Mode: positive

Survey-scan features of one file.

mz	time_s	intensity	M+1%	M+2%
124.968	750	4.1e0	-	-
109.519	751	6.1e0	-	-
102.029	751	5.1e0	-	-
116.973	751	4.1e0	-	-
419.811	751	3.0e0	-	-
149.022	751	2.0e1	-	-
133.931	751	5.1e0	-	-
113.019	752	2.5e1	-	-
101.015	752	8.1e0	-	-
360.829	752	4.1e0	-	-
142.990	752	1.8e1	-	-
110.524	753	8.1e0	-	-
114.017	753	1.1e1	-	-
100.960	753	7.1e0	-	-
119.960	753	4.1e0	-	-
157.087	753	2.0e0	-	-
140.997	754	3.6e1	-	-
145.954	754	1.9e1	-	-
108.966	754	1.0e1	-	-
108.023	754	7.1e0	-	-
163.996	755	9.1e0	-	-
110.519	755	8.1e0	-	-
522.361	755	3.5e1	-	-
149.990	755	1.0e1	-	-
254.909	755	8.1e0	-	-
354.836	755	7.1e0	-	-
190.977	755	5.1e0	-	-
154.973	756	3.0e1	-	-
407.351	756	7.2e0	-	-
101.506	756	1.0e1	-	-
160.980	757	5.1e0	-	-
275.879	757	4.4e0	-	-
284.920	757	2.3e1	-	-
195.995	757	1.1e1	-	-
161.972	758	5.1e0	-	-
102.097	758	4.1e0	-	-
100.958	759	8.1e0	-	-
205.084	759	7.4e0	-	-
246.880	759	5.1e0	-	-
113.515	759	4.1e0	-	-
473.354	759	2.3e1	-	-
154.965	759	2.3e1	-	-
154.992	759	2.1e1	-	-
272.886	760	8.1e0	-	-
430.318	760	8.1e0	-	-
182.192	760	4.1e0	-	-
176.972	760	4.1e0	-	-
139.458	760	4.1e0	-	-
253.903	760	3.0e0	-	-
468.400	760	1.1e1	-	-
156.993	761	1.7e1	-	-
512.420	761	1.2e1	-	-
109.968	761	4.1e0	-	-
170.979	761	3.0e0	-	-
166.961	761	1.0e1	-	-
114.016	761	9.1e0	-	-
337.282	762	2.8e1	-	-
102.507	762	5.8e0	-	-
109.982	762	5.1e0	-	-
244.878	763	9.1e0	-	-
149.025	763	1.3e1	-	-
101.012	763	1.1e1	-	-
140.994	764	3.7e1	-	-
183.963	764	1.4e1	-	-
424.364	764	1.3e1	-	-
870.500	764	2.0e0	-	-
473.344	764	1.8e1	-	-
509.288	764	1.2e1	-	-
561.413	764	6.1e0	-	-
495.383	764	2.0e0	-	-
149.989	765	9.8e0	-	-
125.969	765	1.9e1	-	-
282.913	765	1.5e1	-	-
159.970	765	1.3e1	-	-
111.974	765	9.1e0	-	-
358.809	765	5.1e0	-	-
447.756	765	2.0e0	-	-
512.408	766	9.1e0	-	-
102.133	766	7.1e0	-	-
205.088	766	3.0e0	-	-
100.012	766	2.3e1	-	-
110.518	766	7.1e0	-	-
102.091	767	6.2e0	-	-
273.890	767	3.0e0	-	-
473.357	767	1.7e1	-	-
196.000	767	1.3e1	-	-
112.221	767	3.0e0	-	-
101.042	767	3.0e0	-	-
188.976	768	6.1e0	-	-
854.648	768	2.0e0	-	-
108.958	768	9.1e0	-	-
127.971	768	5.1e0	-	-
101.005	769	1.0e1	-	-
424.362	769	1.0e1	-	-
100.962	769	5.0e0	-	-
147.948	769	3.0e0	-	-
101.508	769	1.2e1	-	-
254.908	769	9.1e0	-	-
119.966	769	4.1e0	-	-
114.527	769	3.0e0	-	-
115.967	770	3.6e1	-	-
157.995	770	9.6e0	-	-
137.972	771	2.2e1	-	-
155.977	771	7.1e0	-	-
429.316	772	2.6e1	-	-
140.476	772	3.0e0	-	-
171.153	772	3.0e0	-	-
113.017	773	3.5e1	-	-
337.279	773	2.7e1	-	-
137.965	773	1.4e1	-	-
282.920	773	1.5e1	-	-
101.076	774	1.3e1	-	-
286.911	774	1.1e1	-	-
122.969	774	4.1e0	-	-
224.993	774	8.1e0	-	-
306.897	774	8.1e0	-	-
260.893	774	6.3e0	-	-
146.980	774	6.1e0	-	-
263.904	774	6.1e0	-	-
114.020	775	8.5e0	-	-
243.886	775	3.0e1	-	-
140.955	775	2.1e1	-	-
169.977	776	1.1e1	-	-
304.899	776	6.1e0	-	-
363.317	776	1.3e1	-	-
101.505	776	9.1e0	-	-
195.999	777	1.3e1	-	-
313.900	777	1.2e1	-	-
151.978	777	1.0e1	-	-
128.954	777	2.1e1	-	-
258.884	777	1.3e1	-	-
337.274	778	2.5e1	-	-
224.995	778	9.1e0	-	-
108.020	778	8.1e0	-	-
126.972	778	1.5e1	-	-
274.871	778	1.2e1	-	-
185.992	778	9.1e0	-	-
167.984	778	9.1e0	-	-
282.920	779	1.7e1	-	-
101.510	779	1.0e1	-	-
101.011	779	1.0e1	-	-
149.026	779	5.1e0	-	-
308.895	779	4.1e0	-	-
115.964	780	2.8e1	-	-
338.288	780	4.1e0	-	-
165.987	780	3.7e1	-	-
183.965	780	1.3e1	-	-
244.885	780	6.1e0	-	-
145.958	782	3.4e1	-	-
101.071	782	1.2e1	-	-
113.016	783	3.4e1	-	-
100.013	783	2.7e1	-	-
153.958	783	7.6e0	-	-
102.032	783	5.1e0	-	-
161.963	783	3.0e0	-	-
149.994	783	1.1e1	-	-
112.967	783	8.6e0	-	-
115.968	784	3.7e1	-	-
114.969	784	1.0e1	-	-
249.911	784	7.1e0	-	-
570.448	784	7.1e0	-	-
137.965	784	2.1e1	-	-
128.954	784	2.0e1	-	-
108.962	785	1.2e1	-	-
124.955	785	8.1e0	-	-
526.432	785	6.1e0	-	-
201.007	786	4.1e0	-	-
124.960	786	1.1e1	-	-
101.505	786	9.1e0	-	-
100.962	787	8.1e0	-	-
140.959	787	3.1e1	-	-
195.989	787	1.7e1	-	-
215.896	788	5.1e0	-	-
117.967	788	1.1e1	-	-
115.965	789	3.1e1	-	-
113.515	789	8.3e0	-	-
285.927	789	6.1e0	-	-
152.977	789	4.1e0	-	-
112.520	790	3.4e1	-	-
146.963	790	4.1e0	-	-
335.260	791	1.5e1	-	-
101.070	791	1.6e1	-	-
178.995	791	9.7e0	-	-
128.956	792	2.0e1	-	-
195.995	792	1.9e1	-	-
137.968	792	1.3e1	-	-
570.462	792	1.1e1	-	-
306.904	792	6.1e0	-	-
140.468	792	5.1e0	-	-
101.009	794	1.4e1	-	-
509.263	794	1.0e1	-	-
142.993	795	2.1e1	-	-
147.968	795	7.2e0	-	-
224.991	795	6.1e0	-	-
565.202	795	5.1e0	-	-
537.192	796	2.3e1	-	-
482.408	796	6.1e0	-	-
154.971	796	3.6e1	-	-
483.273	796	2.1e1	-	-
117.964	797	1.3e1	-	-
114.016	797	1.0e1	-	-
109.023	797	6.1e0	-	-
113.517	797	4.1e0	-	-
156.987	797	1.7e1	-	-
144.991	797	1.4e1	-	-
126.968	797	1.0e1	-	-
240.877	797	4.1e0	-	-
537.192	798	2.3e1	-	-
258.897	798	1.7e1	-	-
110.522	798	1.0e1	-	-
146.983	798	9.1e0	-	-
506.249	798	5.1e0	-	-
290.613	798	1.9e1	-	-
163.994	798	1.6e1	-	-
101.074	798	1.5e1	-	-
109.520	798	8.1e0	-	-
447.260	799	3.3e1	-	-
466.274	799	1.4e1	-	-
138.978	799	1.6e1	-	-
112.983	799	6.4e0	-	-
112.519	800	3.3e1	-	-
578.191	800	1.5e1	-	-
101.011	800	1.4e1	-	-
302.983	801	1.9e1	-	-
541.199	801	1.8e1	-	-
448.261	801	1.2e1	-	-
137.967	801	1.7e1	-	-
108.024	801	1.0e1	-	-
538.182	801	8.1e0	-	-
488.356	801	7.1e0	-	-
179.000	802	1.8e1	-	-
270.100	802	1.7e1	-	-
258.894	802	1.1e1	-	-
110.522	802	1.1e1	-	-
101.071	802	1.3e1	-	-
536.204	802	1.2e1	-	-
223.993	803	3.6e1	-	-
482.400	803	7.1e0	-	-
102.028	803	3.0e0	-	-
101.506	804	1.2e1	-	-
130.971	804	9.3e0	-	-
128.953	805	1.7e1	-	-
178.995	805	1.2e1	-	-
110.956	805	6.3e0	-	-
142.988	805	2.1e1	-	-
505.265	806	1.7e1	-	-
124.957	806	1.0e1	-	-
284.914	806	2.5e1	-	-
224.996	807	1.3e1	-	-
282.912	807	1.3e1	-	-
274.861	807	1.1e1	-	-
306.895	807	8.1e0	-	-
213.889	808	1.1e1	-	-
187.989	808	6.1e0	-	-
239.896	808	6.1e0	-	-
140.997	808	3.8e1	-	-
128.950	808	1.9e1	-	-
130.967	808	1.1e1	-	-
483.275	809	2.1e1	-	-
109.520	809	7.1e0	-	-
149.021	809	7.1e0	-	-
539.196	809	2.3e1	-	-
537.195	809	1.7e1	-	-
140.960	810	2.6e1	-	-
137.968	810	1.9e1	-	-
466.269	810	1.2e1	-	-
110.515	810	6.1e0	-	-
142.989	810	2.9e1	-	-
117.960	810	1.6e1	-	-
153.977	810	1.5e1	-	-
114.016	810	1.1e1	-	-
256.918	811	2.1e1	-	-
138.980	811	1.8e1	-	-
144.984	811	1.7e1	-	-
443.329	811	1.1e1	-	-
271.100	811	8.0e0	-	-
223.996	812	3.7e1	-	-
185.989	812	8.6e0	-	-
291.615	812	8.1e0	-	-
126.961	812	7.1e0	-	-
145.957	812	2.6e1	-	-
125.963	812	1.4e1	-	-
541.189	812	1.2e1	-	-
242.897	813	1.5e1	-	-
282.923	813	1.2e1	-	-
163.995	813	7.1e0	-	-
109.521	813	7.1e0	-	-
389.814	813	7.1e0	-	-
578.203	814	1.9e1	-	-
124.962	814	1.6e1	-	-
447.256	814	2.5e1	-	-
159.966	814	1.0e1	-	-
180.002	815	6.1e0	-	-
304.975	815	7.1e0	-	-
149.023	815	6.1e0	-	-
147.957	815	5.5e0	-	-
117.966	816	1.9e1	-	-
101.013	816	1.3e1	-	-
100.959	816	7.7e0	-	-
141.988	816	3.6e1	-	-
539.198	816	2.3e1	-	-
290.607	816	1.2e1	-	-
287.913	816	5.1e0	-	-
101.009	817	1.2e1	-	-
312.269	817	2.6e1	-	-
312.265	818	2.6e1	-	-
166.981	818	1.0e1	-	-
113.514	818	6.1e0	-	-
109.020	818	4.1e0	-	-
465.270	819	3.3e1	-	-
137.968	819	1.7e1	-	-
101.073	819	1.5e1	-	-
151.984	819	5.1e0	-	-
540.201	819	8.1e0	-	-
103.959	819	4.1e0	-	-
108.524	819	3.0e0	-	-
290.614	820	1.6e1	-	-
126.967	820	9.1e0	-	-
127.969	820	5.1e0	-	-
138.970	821	1.7e1	-	-
101.009	821	1.3e1	-	-
113.965	821	3.3e1	-	-
115.971	821	2.4e1	-	-
539.200	821	2.1e1	-	-
101.507	821	1.6e1	-	-
338.337	821	7.1e0	-	-
112.955	821	6.2e0	-	-
284.913	822	2.6e1	-	-
466.264	822	1.3e1	-	-
306.900	822	7.7e0	-	-
312.263	822	2.1e1	-	-
140.957	822	1.4e1	-	-
128.955	822	1.4e1	-	-
125.967	822	1.3e1	-	-
537.206	822	1.0e1	-	-
181.985	822	7.1e0	-	-
526.427	822	7.1e0	-	-
202.998	823	5.5e0	-	-
102.510	823	5.1e0	-	-
183.990	823	5.1e0	-	-
165.989	823	2.9e1	-	-
272.886	823	9.1e0	-	-
178.993	824	1.9e1	-	-
100.958	824	1.0e1	-	-
167.987	824	9.6e0	-	-
447.257	824	2.2e1	-	-
137.971	824	1.9e1	-	-
338.350	824	4.1e0	-	-
113.015	825	3.4e1	-	-
142.991	825	2.2e1	-	-
145.955	825	2.4e1	-	-
156.995	825	1.4e1	-	-
117.965	825	1.1e1	-	-
154.973	826	3.4e1	-	-
108.022	826	6.1e0	-	-
215.892	826	6.1e0	-	-
109.518	827	6.1e0	-	-
147.969	827	5.2e0	-	-
250.863	827	4.1e0	-	-
100.014	829	2.1e1	-	-
125.971	830	1.3e1	-	-
100.962	830	7.9e0	-	-
115.965	831	3.1e1	-	-
702.546	831	6.2e0	-	-
109.522	831	6.1e0	-	-
101.968	831	6.1e0	-	-
161.973	831	5.1e0	-	-
512.422	831	4.1e0	-	-
109.024	832	3.4e0	-	-
224.991	832	1.3e1	-	-
658.514	832	1.0e1	-	-
113.968	833	3.6e1	-	-
158.963	833	2.7e1	-	-
153.962	833	1.2e1	-	-
128.951	833	1.1e1	-	-
110.519	833	1.0e1	-	-
113.519	833	7.1e0	-	-
160.989	833	5.3e0	-	-
283.922	833	4.1e0	-	-
165.989	835	2.8e1	-	-
108.962	835	6.1e0	-	-
101.964	835	5.1e0	-	-
552.555	836	3.0e0	-	-
137.967	837	2.0e1	-	-
101.009	837	1.4e1	-	-
142.994	837	2.3e1	-	-
113.520	837	8.1e0	-	-
156.992	838	2.1e1	-	-
101.012	838	9.9e0	-	-
260.899	838	8.1e0	-	-
101.071	838	1.6e1	-	-
180.983	838	1.0e1	-	-
102.087	838	7.1e0	-	-
126.967	838	4.1e0	-	-
145.956	839	3.4e1	-	-
100.960	839	9.1e0	-	-
110.526	839	6.1e0	-	-
187.980	839	9.1e0	-	-
552.555	839	3.0e0	-	-
245.885	840	2.2e1	-	-
